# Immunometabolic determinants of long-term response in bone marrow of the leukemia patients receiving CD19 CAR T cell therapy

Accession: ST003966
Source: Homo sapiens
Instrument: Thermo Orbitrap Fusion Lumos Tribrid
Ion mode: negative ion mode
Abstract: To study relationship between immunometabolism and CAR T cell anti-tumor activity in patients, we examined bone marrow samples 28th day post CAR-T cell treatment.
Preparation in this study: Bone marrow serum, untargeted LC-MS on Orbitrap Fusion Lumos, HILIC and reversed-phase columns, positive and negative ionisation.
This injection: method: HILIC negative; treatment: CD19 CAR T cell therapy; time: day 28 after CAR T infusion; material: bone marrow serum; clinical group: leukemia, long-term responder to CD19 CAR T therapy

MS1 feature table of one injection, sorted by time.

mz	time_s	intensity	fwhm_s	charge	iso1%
305.0823	2	2.9e5	2	-	-
232.9755	2	2.3e5	4	-	-
213.0559	2	2.2e5	1	-	-
121.0444	2	2.1e5	28	-	-
87.0452	2	1.8e5	3	-	-
137.0244	2	1.7e5	47	-	-
227.2018	3	1.1e6	3	1	14
146.9660	3	9.7e5	3	-	-
290.9688	3	4.0e5	7	1	14
101.0608	3	3.8e5	3	-	-
351.2209	3	3.4e5	2	-	-
157.1235	3	2.8e5	3	-	-
72.9931	3	2.7e5	17	-	-
341.9661	3	2.7e5	39	-	-
161.9137	3	2.3e5	5	-	-
213.1860	3	1.1e5	7	-	-
143.1078	3	1.0e5	4	-	-
389.2912	3	9.4e4	5	-	-
115.0765	3	9.3e4	6	-	-
271.9631	3	9.0e4	7	-	-
299.9578	3	8.9e4	6	-	-
368.2418	3	8.2e4	2	-	-
403.2886	3	8.1e4	5	-	-
197.9632	3	8.0e4	43	-	-
171.1391	3	7.9e4	5	-	-
244.9760	3	7.6e4	7	-	-
365.2674	3	7.1e5	5	1	22
337.2363	3	6.4e5	4	1	20
269.2487	3	6.2e5	6	1	18
263.9399	3	5.6e5	35	-	-
379.2522	3	4.6e5	3	1	18
241.2174	3	3.4e5	4	1	15
112.9879	3	2.9e5	3	-	-
151.0401	3	2.8e5	20	-	-
311.2956	3	2.7e5	6	1	21
143.9914	3	2.3e5	46	-	-
201.9061	3	2.0e5	47	-	-
285.8879	3	1.7e5	46	-	-
76.9700	3	1.7e5	46	-	-
199.1704	3	1.6e5	5	-	-
417.3226	3	1.5e5	9	1	26
297.2799	3	1.2e5	7	-	-
432.9540	3	8.4e4	27	-	-
375.2574	3	7.4e4	3	-	-
221.0307	4	1.2e5	40	-	-
292.8915	4	1.0e5	17	-	-
178.2963	4	9.7e4	2	-	-
232.9247	4	3.5e5	45	-	-
196.9943	4	2.9e5	45	-	-
256.9611	4	2.9e5	19	-	-
146.0247	4	1.1e5	48	-	-
313.2386	4	7.8e4	48	-	-
325.3113	4	7.2e4	12	-	-
314.9280	5	9.4e4	23	-	-
95.0251	6	2.6e5	50	-	-
113.9942	6	2.0e5	8	-	-
248.9602	6	9.0e4	48	-	-
299.0748	6	8.1e4	47	-	-
116.9724	6	1.4e5	45	-	-
263.9498	7	3.8e5	45	1	12
154.9474	7	1.3e5	43	-	-
131.0349	7	9.3e4	10	-	-
264.9401	7	7.9e4	16	-	-
212.9109	7	7.8e4	48	-	-
179.0381	7	5.2e5	48	-	-
122.0328	7	9.1e4	54	-	-
92.9280	10	1.3e5	43	-	-
94.9251	10	8.8e4	43	-	-
383.1432	10	7.4e4	43	-	-
329.1526	11	9.9e4	43	-	-
254.9611	11	1.1e5	43	-	-
369.1274	11	1.0e5	44	-	-
155.0018	12	1.1e6	48	-	-
328.1684	12	8.9e4	44	-	-
172.9579	12	4.2e5	45	-	-
113.9942	13	1.7e5	3	-	-
142.0202	14	1.3e5	51	-	-
194.9886	17	1.1e5	48	-	-
156.9909	17	1.1e5	46	-	-
113.9942	17	1.7e5	3	-	-
160.9114	17	1.1e5	52	-	-
182.0320	17	1.1e5	45	-	-
227.1653	17	9.5e4	48	-	-
298.2469	18	7.7e4	48	-	-
155.0714	18	7.1e4	48	-	-
283.2783	19	8.1e4	34	-	-
144.0455	19	2.5e5	48	-	-
115.0400	19	2.2e5	55	-	-
121.9440	19	8.1e4	45	-	-
283.0799	20	5.6e5	49	-	-
158.9118	20	1.2e5	48	-	-
131.0349	21	9.3e4	10	-	-
223.1340	21	7.5e4	47	-	-
178.9937	22	1.3e5	54	-	-
257.9836	22	7.2e4	45	-	-
229.1445	22	1.0e5	48	-	-
160.9354	22	1.0e5	44	-	-
241.1810	22	8.5e4	48	-	-
227.9732	23	1.8e5	55	-	-
424.1781	23	7.1e4	39	-	-
113.9889	25	2.9e5	56	-	-
241.1446	26	7.5e4	47	-	-
236.1054	26	1.2e6	48	1	15
242.1762	26	1.0e6	48	-	-
277.1445	26	7.3e4	45	-	-
221.1547	27	1.0e6	48	-	-
103.0400	27	2.1e5	47	-	-
113.9942	27	1.8e5	6	-	-
269.0820	27	1.2e5	48	-	-
352.2130	28	2.3e5	48	-	-
117.0557	28	1.2e5	53	-	-
134.8946	28	6.5e5	47	-	-
171.0275	28	9.5e4	44	-	-
151.0708	29	8.1e4	51	-	-
243.1795	30	1.6e5	48	-	-
120.0165	30	8.1e4	47	-	-
199.0975	30	7.4e4	47	-	-
287.0033	31	9.4e4	48	-	-
311.1853	31	8.2e4	43	-	-
171.0663	31	8.0e4	48	-	-
113.9942	32	1.7e5	5	-	-
356.1716	32	1.3e5	45	1	36
194.9058	32	3.3e5	3	-	-
119.9469	33	2.3e5	46	-	-
228.9808	33	9.6e4	48	-	-
104.0099	33	9.4e4	41	-	-
119.9760	33	8.0e4	46	-	-
310.1744	33	1.4e5	48	-	-
136.9912	33	1.2e5	46	-	-
378.1537	33	1.0e5	45	-	-
94.9950	33	9.2e4	50	-	-
271.2279	34	1.3e5	46	-	-
292.1918	34	1.2e5	47	-	-
290.1761	34	1.1e5	46	-	-
185.0819	34	7.8e4	48	-	-
215.0924	34	7.7e4	48	-	-
102.0097	34	3.0e5	3	-	-
93.0094	34	2.3e5	3	-	-
369.9975	34	7.3e4	45	-	-
288.0088	35	2.0e5	47	-	-
159.0663	35	8.0e4	47	-	-
118.9327	35	7.6e4	48	-	-
165.0193	36	1.4e5	46	-	-
295.1819	36	9.7e4	48	-	-
131.0349	36	9.6e4	28	-	-
112.0153	37	4.3e5	48	-	-
113.9942	37	1.7e5	10	-	-
138.0196	37	1.7e5	54	-	-
284.0832	37	1.2e5	48	-	-
351.1345	37	1.1e5	43	-	-
311.1779	37	7.4e4	44	-	-
407.1878	38	9.5e4	47	-	-
289.9991	38	2.8e5	46	-	-
222.1581	38	1.6e5	48	-	-
185.1183	38	1.2e5	53	-	-
375.1791	39	2.4e5	45	-	-
199.1340	39	9.2e4	54	-	-
319.2312	39	7.6e4	48	-	-
171.0775	40	1.6e5	50	-	-
396.1464	40	1.5e5	45	-	-
143.0713	40	1.3e5	53	-	-
186.1136	40	1.3e5	48	-	-
250.1448	40	1.2e5	48	-	-
206.1549	40	1.1e5	54	-	-
118.9268	40	2.5e5	48	-	-
122.9757	40	1.1e5	46	-	-
154.0986	41	1.3e5	46	-	-
116.0099	41	7.7e4	39	-	-
132.9234	41	7.5e4	50	-	-
159.9392	42	7.8e5	50	-	-
173.1183	42	8.1e4	46	-	-
398.9367	43	1.3e6	3	1	6
498.9307	43	1.1e6	3	1	8
448.9339	43	1.4e5	2	-	-
511.3102	43	1.2e5	3	-	-
327.1908	43	8.5e4	47	-	-
288.0185	43	7.4e4	42	-	-
103.0037	43	2.3e5	47	-	-
288.0025	43	1.6e5	51	-	-
217.0423	43	1.3e5	46	-	-
393.1720	43	1.2e5	45	-	-
74.7370	43	7.1e4	2	-	-
220.1468	44	3.2e5	46	-	-
213.1495	44	1.6e5	55	-	-
114.0196	44	1.1e5	46	-	-
174.9340	44	1.0e5	47	-	-
158.9431	44	9.7e4	33	-	-
187.0976	44	9.4e4	48	-	-
129.0193	44	9.1e4	51	-	-
117.9286	44	9.9e5	48	-	-
163.0764	44	5.3e5	49	1	15
253.0830	44	4.0e5	2	-	-
201.9575	44	3.2e5	48	-	-
228.1605	44	2.3e5	48	-	-
100.9461	44	1.6e5	4	-	-
158.9451	44	1.4e5	44	-	-
255.1967	44	1.0e5	47	-	-
246.9200	44	9.4e4	2	-	-
98.9490	45	4.9e5	4	-	-
279.0147	45	1.9e5	2	-	-
288.0128	45	1.5e5	47	-	-
269.0542	45	1.1e5	3	-	-
313.1750	45	1.0e5	47	-	-
222.9917	45	1.0e5	4	-	-
158.9468	45	7.6e4	38	-	-
100.9259	45	7.2e4	32	-	-
495.3153	45	1.4e6	2	1	31
280.9524	45	4.8e5	4	-	-
239.0672	45	3.1e5	4	-	-
224.9354	45	2.4e5	3	-	-
243.1601	45	1.5e5	48	-	-
489.2778	46	6.9e5	4	1	30
231.0331	46	6.5e5	2	-	-
208.9758	46	3.9e5	4	-	-
245.0126	46	2.5e5	3	-	-
234.9742	46	2.3e5	4	-	-
283.1105	46	1.7e5	2	-	-
216.9811	46	1.4e5	2	-	-
299.2591	46	1.1e5	48	-	-
160.9432	46	9.8e4	37	-	-
179.0714	46	9.2e4	8	-	-
135.0450	46	8.9e4	8	-	-
169.0870	46	8.2e4	48	-	-
211.0245	47	9.2e5	2	-	-
217.0173	47	4.4e5	2	-	-
283.0677	47	3.2e5	2	-	-
261.0072	47	1.7e5	8	-	-
423.0027	47	1.3e5	2	-	-
98.9557	47	1.2e5	3	-	-
149.0606	47	1.2e5	2	-	-
214.1448	47	1.0e5	48	-	-
95.9521	47	8.9e4	10	-	-
139.0399	47	8.3e4	2	-	-
166.9937	47	8.0e4	48	-	-
149.0968	47	6.6e5	2	-	-
455.0448	47	3.8e5	2	-	-
293.0848	47	2.4e5	2	-	-
410.1631	47	1.9e5	3	-	-
89.0266	47	1.2e5	13	-	-
124.0163	47	1.0e5	3	-	-
428.9925	48	1.3e6	2	1	17
368.9759	48	1.2e6	2	-	-
412.9659	48	7.2e5	2	-	-
278.9154	48	6.6e5	2	-	-
307.0277	48	6.5e5	3	-	-
227.0380	48	5.8e5	3	-	-
282.9582	48	5.0e5	2	-	-
287.9788	48	4.7e5	4	-	-
125.0241	48	3.8e5	3	-	-
324.9031	48	3.7e5	2	-	-
122.0371	48	3.3e5	3	-	-
285.0047	48	2.7e5	3	-	-
452.0684	48	2.2e5	2	-	-
407.0104	48	2.0e5	2	-	-
302.9268	48	2.0e5	3	-	-
260.9601	48	1.8e5	3	-	-
224.9834	48	1.7e5	2	-	-
342.9189	48	1.7e5	3	-	-
465.0635	48	1.5e5	2	-	-
371.9608	48	1.5e5	3	-	-
222.9701	48	1.2e5	2	-	-
187.9781	48	1.0e5	2	-	-
323.0227	48	7.7e4	4	-	-
249.0223	48	7.6e4	2	-	-
262.9569	48	7.4e4	3	-	-
414.9772	48	9.5e5	3	-	-
206.9518	48	4.0e5	3	-	-
108.0215	48	3.4e5	4	-	-
337.0385	48	3.3e5	2	-	-
268.9427	48	2.2e5	2	-	-
199.0070	49	1.2e6	3	-	-
273.0435	49	8.8e5	2	-	-
378.1013	49	2.8e5	3	-	-
248.9893	49	2.0e5	6	-	-
215.0378	49	1.6e5	2	-	-
180.8902	49	1.4e5	3	-	-
221.0122	50	8.0e5	3	-	-
215.0017	50	5.2e5	5	-	-
240.9810	50	3.9e5	3	-	-
298.1293	50	3.1e5	3	-	-
356.1172	50	2.9e5	2	-	-
277.0022	50	1.9e5	3	-	-
291.9887	50	1.1e5	54	-	-
353.0337	50	1.3e6	2	-	-
352.0860	50	6.2e5	2	-	-
412.9983	50	5.3e5	2	-	-
335.0232	50	4.3e5	2	-	-
398.9829	50	2.8e5	5	-	-
80.9651	51	1.3e6	2	-	-
286.9323	51	9.8e5	2	-	-
392.0483	51	7.0e5	2	-	-
269.0101	51	7.0e5	5	-	-
420.0796	51	5.8e5	2	-	-
279.1633	51	5.1e5	3	-	-
180.8828	51	4.0e5	4	-	-
212.0021	51	3.9e5	2	-	-
171.9836	51	3.2e5	2	-	-
189.7860	51	2.9e5	2	-	-
136.8916	51	2.9e5	13	-	-
184.2886	51	2.7e5	2	-	-
412.9782	51	2.4e5	2	-	-
111.9473	51	2.0e5	4	-	-
92.0263	51	1.9e5	2	-	-
181.8790	51	1.7e5	3	-	-
382.9878	51	9.3e5	4	-	-
173.9913	51	7.0e5	2	-	-
134.8946	51	7.0e5	5	-	-
168.9896	51	4.3e5	3	-	-
186.6573	51	2.3e5	4	-	-
177.8880	51	1.7e5	3	-	-
178.2991	51	1.3e5	5	-	-
161.0455	51	1.2e5	54	-	-
273.0801	52	7.0e5	2	-	-
511.4159	52	4.4e5	2	-	-
149.0095	53	4.8e5	6	-	-
521.3309	53	4.2e5	5	-	-
246.9917	53	5.0e5	3	-	-
162.9824	53	3.0e5	4	-	-
178.8805	53	2.8e5	5	-	-
695.3133	53	2.4e5	2	-	-
158.9011	53	2.4e5	2	-	-
267.9719	53	1.4e5	2	-	-
134.8946	54	7.5e5	2	-	-
204.9462	54	6.8e5	2	-	-
206.9434	54	4.6e5	2	-	-
341.9661	54	2.0e5	4	-	-
286.9562	54	1.7e5	4	-	-
503.1270	54	1.6e5	2	-	-
263.9495	54	7.3e4	3	-	-
429.1080	54	1.1e6	3	-	-
155.0017	54	7.4e5	5	-	-
443.2478	54	6.6e5	2	-	-
522.3342	54	1.2e5	4	-	-
135.8947	54	9.9e4	6	-	-
169.0868	54	8.8e4	4	-	-
375.1806	54	8.8e4	2	-	-
241.1447	54	8.6e4	3	-	-
311.9748	55	1.2e6	2	-	-
315.1367	55	6.8e5	2	-	-
481.2996	55	5.6e5	4	-	-
271.9846	55	4.2e5	6	-	-
225.0078	55	2.3e5	3	-	-
116.9322	55	1.3e5	4	-	-
290.1764	55	1.1e5	4	-	-
292.1916	55	9.7e4	3	-	-
233.1547	56	1.1e6	2	1	18
91.0220	56	9.8e5	3	-	-
445.3692	56	8.8e5	2	1	30
297.0473	56	8.4e5	2	1	24
179.0383	56	6.0e5	7	-	-
355.0891	56	5.3e5	4	1	21
235.1214	56	3.4e5	12	-	-
477.2682	56	3.2e5	2	-	-
93.0013	56	3.1e5	2	-	-
172.9579	56	2.9e5	2	-	-
373.0452	56	2.7e5	2	-	-
425.1099	56	2.1e5	2	-	-
195.0445	56	1.1e5	4	-	-
310.1748	56	9.2e4	4	-	-
495.2791	56	7.9e5	3	-	-
211.1339	56	6.0e5	5	-	-
181.0541	56	5.7e5	6	-	-
405.3742	56	5.2e5	2	-	-
407.3896	56	4.5e5	2	-	-
321.2799	56	3.8e5	2	-	-
277.1444	56	1.8e5	3	-	-
251.0597	57	8.7e5	2	-	-
403.3583	57	8.2e5	3	-	-
96.9600	57	1.0e6	3	-	-
429.3373	57	9.7e5	2	-	-
449.4004	57	6.2e5	3	-	-
323.1689	57	4.9e5	2	-	-
553.4845	57	3.8e5	3	-	-
222.1586	57	2.5e5	2	-	-
377.2004	58	7.7e5	3	-	-
447.3847	58	5.5e5	5	-	-
437.4001	58	1.2e6	3	-	-
363.2522	58	1.0e6	3	-	-
391.2624	58	6.0e5	3	-	-
563.5038	59	1.4e6	3	-	-
381.3377	59	1.1e6	3	-	-
339.2902	59	1.1e6	3	-	-
313.2752	59	7.1e5	3	-	-
381.1738	59	6.6e5	3	-	-
372.2759	59	6.0e5	3	-	-
367.3220	59	1.3e6	3	-	-
361.2599	59	1.3e6	2	-	-
379.3221	59	1.3e6	3	-	-
117.9286	59	1.2e6	9	-	-
291.1996	59	9.9e5	3	-	-
391.3219	59	8.1e5	4	-	-
465.3953	59	7.9e5	4	-	-
245.9839	59	6.5e5	3	-	-
383.3168	59	6.3e5	5	-	-
365.3065	59	5.4e5	3	-	-
188.0023	59	3.7e5	6	-	-
118.9269	59	3.4e5	5	-	-
463.3797	60	1.3e6	3	-	-
313.1197	60	1.2e6	2	-	-
347.2594	60	1.1e6	4	-	-
